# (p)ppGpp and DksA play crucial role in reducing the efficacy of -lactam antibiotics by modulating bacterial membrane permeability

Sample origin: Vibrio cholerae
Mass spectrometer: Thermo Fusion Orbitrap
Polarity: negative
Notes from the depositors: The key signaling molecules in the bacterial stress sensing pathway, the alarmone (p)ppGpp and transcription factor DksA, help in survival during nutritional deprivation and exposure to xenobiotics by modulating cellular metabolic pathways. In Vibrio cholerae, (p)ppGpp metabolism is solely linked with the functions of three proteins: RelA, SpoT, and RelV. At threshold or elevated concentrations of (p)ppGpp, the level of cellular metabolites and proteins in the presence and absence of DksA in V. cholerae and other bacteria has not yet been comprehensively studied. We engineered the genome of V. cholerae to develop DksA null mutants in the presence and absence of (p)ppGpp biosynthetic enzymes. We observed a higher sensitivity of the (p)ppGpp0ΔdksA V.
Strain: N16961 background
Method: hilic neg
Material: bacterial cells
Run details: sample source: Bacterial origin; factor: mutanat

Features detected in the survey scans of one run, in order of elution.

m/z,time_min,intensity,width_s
148.8637,1.65,1.0e4,23
248.1739,1.65,5.7e3,25
110.8998,1.68,4.8e4,41
161.0454,1.68,6.4e3,23
312.1722,1.71,9.0e3,30
202.0277,1.71,7.5e3,7
339.9475,1.71,7.1e3,9
702.9753,1.73,1.3e4,25
504.6360,1.73,8.1e3,16
948.2474,1.73,7.3e3,16
137.0355,1.76,4.7e4,25
184.0196,1.76,3.0e4,20
308.2364,1.76,1.7e4,20
146.0457,1.76,1.4e4,25
114.8940,1.76,8.4e3,36
124.9912,1.76,8.4e3,16
506.6329,1.79,1.2e4,27
841.7413,1.79,1.1e4,14
950.2433,1.79,1.0e4,12
988.9880,1.79,9.2e3,23
146.9965,1.79,7.8e3,14
844.3173,1.82,1.9e4,30
161.9051,1.82,1.4e4,30
951.2426,1.82,1.3e4,12
892.5078,1.82,1.2e4,21
505.2999,1.82,1.0e4,23
986.9912,1.82,9.1e3,27
507.2988,1.82,7.0e3,14
846.3139,1.85,1.6e4,21
168.0665,1.85,1.5e4,28
145.0141,1.85,1.4e4,7
891.5094,1.85,1.2e4,16
461.6582,1.85,1.2e4,16
700.9772,1.85,1.1e4,14
979.0159,1.85,1.0e4,12
176.8433,1.85,7.0e3,20
730.6688,1.88,1.8e4,16
661.3294,1.88,1.7e4,25
163.9021,1.88,1.7e4,30
800.0084,1.88,1.4e4,20
